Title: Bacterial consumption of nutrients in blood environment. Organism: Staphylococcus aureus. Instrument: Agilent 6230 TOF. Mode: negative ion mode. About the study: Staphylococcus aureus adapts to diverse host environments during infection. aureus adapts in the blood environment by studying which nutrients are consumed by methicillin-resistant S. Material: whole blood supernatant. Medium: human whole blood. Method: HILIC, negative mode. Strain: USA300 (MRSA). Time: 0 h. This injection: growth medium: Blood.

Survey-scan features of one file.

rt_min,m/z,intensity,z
0.71,399.947,6.9e4,1
0.73,203.000,4.7e5,1
0.73,452.059,2.1e5,1
0.73,204.984,1.1e5,1
0.73,307.049,5.8e4,1
0.75,1108.009,4.4e5,1
0.75,397.002,2.0e5,1
0.75,245.046,1.8e5,-
0.75,506.163,1.3e5,1
0.75,362.967,1.2e5,1
0.75,199.005,1.2e5,1
0.75,244.906,1.1e5,-
0.75,246.905,1.1e5,1
0.75,220.942,7.1e4,-
0.75,520.166,6.6e4,1
0.75,412.979,5.2e4,-
0.75,222.941,4.8e4,-
0.76,187.005,1.6e7,1
0.76,172.990,1.4e6,1
0.76,212.001,4.2e5,-
0.76,392.046,1.3e5,1
0.76,369.171,6.8e4,1
0.76,213.014,6.2e4,-
0.76,367.157,5.6e4,1
0.76,421.998,5.5e4,1
0.76,107.049,4.5e4,1
0.78,230.011,1.4e5,-
0.78,512.267,8.5e4,1
0.80,124.923,2.1e5,-
0.80,217.012,6.0e4,-
0.81,126.920,2.0e5,-
0.81,243.754,6.9e4,-
0.81,244.957,5.3e4,-
0.83,178.842,2.0e5,1
0.83,498.006,7.2e4,-
0.83,496.008,6.2e4,1
0.85,375.020,1.7e5,1
0.85,400.016,5.1e4,-
0.86,241.756,8.6e4,-
0.88,504.172,5.1e5,1
0.88,490.156,1.5e5,1
0.88,647.339,7.9e4,1
0.91,398.080,1.5e5,-
0.91,396.083,1.4e5,-
0.93,999.919,5.7e4,1
0.95,124.982,4.7e5,-
0.96,982.989,2.2e5,1
0.96,209.807,4.5e4,-
0.98,675.412,4.6e5,1
0.98,595.491,3.7e5,1
0.98,593.474,3.1e5,1
0.98,126.948,3.1e5,-
0.98,619.351,3.0e5,1
0.98,673.399,2.8e5,1
0.98,539.428,2.2e5,1
0.98,545.279,2.0e5,1
0.98,547.291,2.0e5,1
0.98,271.989,1.8e5,-
0.98,527.266,1.7e5,1
0.98,617.340,1.6e5,1
0.98,529.276,1.5e5,1
0.98,159.970,1.5e5,-
0.98,655.387,1.3e5,1
0.98,657.398,1.3e5,1
0.98,543.270,1.3e5,1
0.98,591.457,1.2e5,1
0.98,573.307,1.1e5,1
0.98,549.299,1.1e5,1
0.98,601.338,1.1e5,1
0.98,575.460,1.1e5,1
0.98,599.324,1.1e5,1
0.98,671.386,1.1e5,1
0.98,525.256,1.1e5,1
0.98,591.322,1.0e5,1
0.98,153.017,1.0e5,-
0.98,503.337,9.9e4,-
0.98,575.320,9.8e4,1
0.98,254.879,9.5e4,-
0.98,571.300,9.4e4,1
0.98,501.326,9.2e4,-
0.98,527.340,9.0e4,1
0.98,465.354,9.0e4,1
0.98,647.382,8.9e4,1
0.98,531.283,8.7e4,1
0.98,649.391,8.6e4,1
0.98,573.446,8.1e4,-
0.98,597.317,8.0e4,1
0.98,659.409,7.9e4,1
0.98,567.458,7.8e4,-
0.98,653.385,7.7e4,1
0.98,603.351,7.6e4,1
0.98,529.354,7.5e4,1
0.98,447.342,7.5e4,1
0.98,517.266,7.3e4,1
0.98,499.320,7.1e4,1
0.98,254.980,7.0e4,-
0.98,519.394,6.9e4,-
0.98,511.387,6.9e4,-
0.98,461.334,6.4e4,-
0.98,505.312,6.3e4,-
0.98,471.206,6.3e4,-
0.98,629.369,6.2e4,1
0.98,615.327,6.1e4,1
0.98,577.328,6.1e4,-
0.98,509.364,5.9e4,-
0.98,517.382,5.9e4,1
0.98,445.327,5.8e4,1
0.98,521.410,5.8e4,-
0.98,535.394,5.7e4,-
0.98,573.373,5.7e4,-
0.98,629.444,5.6e4,1
0.98,473.212,5.4e4,1
0.98,237.984,5.4e4,-
0.98,569.289,5.4e4,-
0.98,555.380,5.3e4,1
0.98,555.290,5.3e4,1
0.98,645.372,4.7e4,1
0.98,515.261,4.6e4,-
0.98,553.372,4.6e4,-
0.98,627.354,4.4e4,1
0.98,549.444,4.3e4,-
0.98,651.404,4.3e4,1
0.98,583.322,4.3e4,-
1.00,78.918,8.7e5,-
1.00,80.916,8.7e5,-
1.00,161.985,6.3e5,1
1.00,289.994,1.5e5,-
1.00,563.289,1.0e5,1
1.00,256.876,9.7e4,-
1.00,637.380,8.7e4,1
1.00,519.277,8.7e4,-
1.00,565.297,8.3e4,1
1.00,561.279,7.8e4,-
1.00,291.992,7.1e4,-
1.00,589.306,7.1e4,1
1.00,541.261,6.7e4,1
1.00,539.267,5.6e4,-
1.00,234.988,5.5e4,-
1.00,587.300,4.6e4,-
1.00,445.189,4.6e4,-
1.00,206.787,4.5e4,-
1.00,495.310,4.4e4,-
1.00,537.276,4.3e4,-
1.01,178.898,2.1e5,-
1.01,176.900,2.1e5,-
1.01,287.995,7.7e4,-
1.03,373.101,6.5e5,1
1.03,485.307,1.1e5,-
1.03,172.841,1.0e5,-
1.03,224.761,8.4e4,-
1.03,220.768,4.6e4,-
1.05,275.035,1.3e5,-
1.05,222.763,1.1e5,-
1.05,176.827,6.9e4,-
1.06,129.050,1.7e5,-
1.06,537.412,1.6e5,1
1.06,463.340,8.3e4,-
1.06,577.478,7.1e4,1
1.06,228.985,7.0e4,-
1.06,447.338,6.9e4,-
1.06,183.040,6.6e4,-
1.06,246.044,6.1e4,-
1.06,338.026,5.3e4,-
1.06,427.259,5.0e4,-
1.06,355.204,4.9e4,-
1.06,155.009,4.8e4,-
1.06,337.234,4.7e4,-
1.06,401.241,4.6e4,-
1.06,507.359,4.5e4,-
1.08,173.007,4.1e6,1
1.08,329.151,8.1e5,1
1.08,129.018,4.4e5,1
1.08,165.050,2.8e5,-
1.08,201.031,2.2e5,-
1.08,244.080,1.9e5,-
1.08,85.028,1.6e5,-
1.08,174.838,1.1e5,-
1.08,135.968,1.1e5,-
1.08,293.173,1.0e5,1
1.08,277.025,9.4e4,-
1.08,326.007,8.9e4,-
1.08,258.096,8.7e4,-
1.08,131.032,7.4e4,-
1.08,269.136,7.1e4,-
1.08,280.058,7.0e4,-
1.08,244.979,6.0e4,-
1.08,246.980,5.7e4,-
1.08,171.063,5.6e4,-
1.08,160.840,5.4e4,-
1.08,162.837,4.9e4,-
1.08,277.139,4.5e4,-
1.08,136.938,4.5e4,-
1.10,131.068,1.1e5,-
1.10,167.045,1.0e5,-
1.10,217.030,5.3e4,-
1.10,220.962,5.2e4,-
1.10,150.980,4.4e4,-
1.11,315.118,9.3e5,1
1.11,145.013,6.5e5,1
1.11,395.046,2.9e5,-
1.11,397.044,2.7e5,-
1.11,184.944,1.6e5,-
1.11,186.942,1.4e5,-
1.11,507.224,8.4e4,-
1.11,180.813,8.1e4,-
1.11,101.023,5.1e4,-
1.11,168.016,5.0e4,-
1.13,214.026,1.9e5,-
1.13,178.815,1.5e5,-
1.13,178.048,1.3e5,-
1.15,238.084,6.5e4,-
1.15,139.014,5.1e4,-
1.16,132.950,4.5e5,-
1.16,347.145,1.3e5,-
1.16,161.044,1.2e5,-
1.16,448.305,5.5e4,1
1.18,191.018,7.4e6,1
1.18,133.013,2.2e6,1
1.18,311.167,3.9e5,-
1.18,147.029,3.0e5,-
1.18,241.010,2.0e5,-
1.18,115.001,1.5e5,-
1.18,297.151,1.4e5,-
1.18,243.967,1.3e5,-
1.18,111.007,7.7e4,-
1.18,243.009,7.7e4,-
1.18,326.185,7.0e4,-
1.18,320.062,5.7e4,-
1.18,170.948,5.1e4,-
1.18,266.738,5.1e4,-
1.18,268.737,5.0e4,-
1.20,89.023,7.4e6,1
1.20,135.028,7.2e5,-
1.20,103.003,6.7e5,1
1.20,87.008,5.4e5,1
1.20,117.018,5.3e5,-
1.20,149.008,2.5e5,1
1.20,177.038,1.7e5,-
1.20,147.059,1.5e5,-
1.20,59.014,1.5e5,-
1.20,136.885,1.5e5,-
1.20,180.991,5.5e4,-
1.20,195.049,5.1e4,-
1.21,124.999,5.7e6,1
1.21,140.995,9.4e5,1
1.21,175.023,6.8e5,-
1.21,199.803,2.1e5,-
1.21,200.096,1.8e5,-
1.21,146.981,5.7e4,-
1.21,201.800,4.9e4,-
1.23,105.018,9.0e5,1
1.23,309.045,2.5e5,1
1.23,213.002,1.1e5,-
1.25,119.034,3.0e5,-
1.26,231.032,1.4e5,-
1.26,289.035,1.2e5,-
1.26,201.056,1.1e5,-
1.26,405.028,1.1e5,1
1.28,187.040,2.1e7,1
1.28,186.043,6.1e6,-
1.28,179.054,5.0e5,-
1.28,1108.044,1.9e5,1
1.28,416.130,1.8e5,1
1.28,136.029,4.5e4,-
1.28,1107.048,4.3e4,-
1.30,504.242,4.3e5,1
1.30,503.245,2.0e5,-
1.30,206.050,1.5e5,-
1.30,299.079,5.2e4,-
1.30,452.086,4.6e4,1
1.31,207.046,5.7e5,-
1.31,273.042,5.1e4,-
1.33,233.035,2.1e5,-
1.33,137.022,7.0e4,-
1.33,249.056,6.4e4,-
1.33,163.022,4.8e4,-
1.35,203.034,3.2e5,-
1.35,217.050,1.9e5,-
1.35,202.039,8.5e4,-
1.35,311.069,7.0e4,1
1.35,218.064,5.8e4,-
1.35,216.053,5.7e4,-
1.35,499.203,4.5e4,1
1.36,277.094,4.6e5,1
1.36,279.086,1.8e5,-
1.36,376.162,1.6e5,-
1.36,370.160,1.4e5,1
1.36,241.117,1.3e5,-
1.36,378.157,7.2e4,-
1.36,377.159,6.6e4,-
1.36,174.037,5.3e4,-
1.36,246.059,4.6e4,-
1.38,356.145,1.4e5,-
1.38,178.838,1.3e5,-
1.38,295.052,1.2e5,-
1.38,234.058,1.1e5,-
1.38,469.228,9.0e4,-
1.38,180.836,5.5e4,-
1.38,259.076,5.4e4,-
1.38,176.027,5.2e4,-
1.40,197.806,8.9e5,-
1.40,263.079,8.5e5,1
1.40,195.809,7.0e5,-
1.40,134.878,5.9e5,-
1.40,199.803,4.6e5,1
1.40,211.001,2.8e5,-
1.40,362.146,1.1e5,-
1.40,455.213,9.0e4,1
1.40,92.927,7.8e4,-
1.40,155.864,7.8e4,1
1.40,363.142,5.3e4,-
1.40,372.106,4.7e4,-
1.40,379.101,4.3e4,-
1.41,955.972,1.2e6,1
1.41,200.096,2.2e5,-
1.41,279.038,1.9e5,-
1.41,174.837,1.5e5,-
1.41,202.092,1.5e5,-
1.41,155.010,1.4e5,1
1.41,81.977,1.3e5,-
1.41,281.036,7.2e4,-
1.41,94.924,5.5e4,-
1.43,348.131,1.4e5,-
1.43,350.128,6.0e4,-
1.43,495.301,5.7e4,1
1.48,170.831,3.0e6,-
1.48,172.830,2.5e6,1
1.48,168.834,1.9e6,-
1.48,171.831,1.9e5,-
1.51,160.059,5.2e4,-
1.53,128.034,2.2e6,1
1.53,164.010,2.0e6,-
1.53,257.076,7.0e5,1
1.53,166.008,7.0e5,-
1.53,277.094,3.8e5,1
1.53,202.996,2.2e5,1
1.53,296.062,1.8e5,-
1.53,279.086,1.5e5,-
1.53,241.117,1.1e5,-
1.53,370.159,1.1e5,-
1.53,376.162,1.0e5,-
1.53,409.145,6.1e4,1
1.55,132.867,7.7e5,-
1.55,167.019,5.2e5,1
1.55,136.860,3.4e5,-
1.55,149.043,1.2e5,1
1.55,356.144,9.3e4,-
1.55,226.016,8.6e4,-
1.55,242.029,7.4e4,-
1.55,357.032,7.4e4,-
1.55,303.057,6.5e4,-
1.55,328.117,6.4e4,-
1.55,138.860,4.3e4,-
1.56,160.840,8.8e4,-
1.56,146.043,8.5e4,-
1.56,295.052,7.9e4,-
1.56,182.022,5.1e4,1
1.58,263.079,6.6e5,1
1.58,427.181,1.2e5,1
1.58,162.837,8.6e4,-
1.58,362.146,7.7e4,-
1.58,455.212,7.3e4,-
1.58,399.149,5.2e4,-
1.58,290.094,4.3e4,-
1.60,61.988,4.1e6,-
1.60,82.971,3.5e6,1
1.60,199.070,2.1e5,-
1.60,169.832,1.3e5,-
1.60,167.835,8.9e4,-
1.60,281.032,7.9e4,-
1.60,407.165,7.4e4,-
1.60,185.021,6.3e4,-
1.61,364.127,2.1e5,-
1.61,279.038,1.6e5,-
1.61,348.130,1.4e5,-
1.61,153.867,1.2e5,-
1.61,334.113,7.0e4,-
1.61,423.131,5.9e4,1
1.63,366.122,8.5e4,-
1.63,315.091,6.1e4,-
1.63,365.125,5.6e4,-
1.65,165.038,1.9e5,-
1.65,347.083,1.6e5,-
1.65,267.064,6.6e4,1
1.65,178.838,4.8e4,-
1.66,243.060,3.1e5,1
1.66,136.885,3.1e5,-
1.66,359.116,1.9e5,-
1.66,359.049,9.2e4,-
1.66,345.102,5.5e4,-
1.68,305.050,1.6e5,-
1.68,411.092,1.4e5,1
1.68,425.110,8.3e4,-
1.68,357.038,4.7e4,-
1.70,473.046,1.8e5,-
1.70,641.074,5.7e4,-
1.70,569.257,5.2e4,1
1.71,144.922,6.2e5,1
1.71,621.227,1.1e5,1
1.71,115.919,6.0e4,-
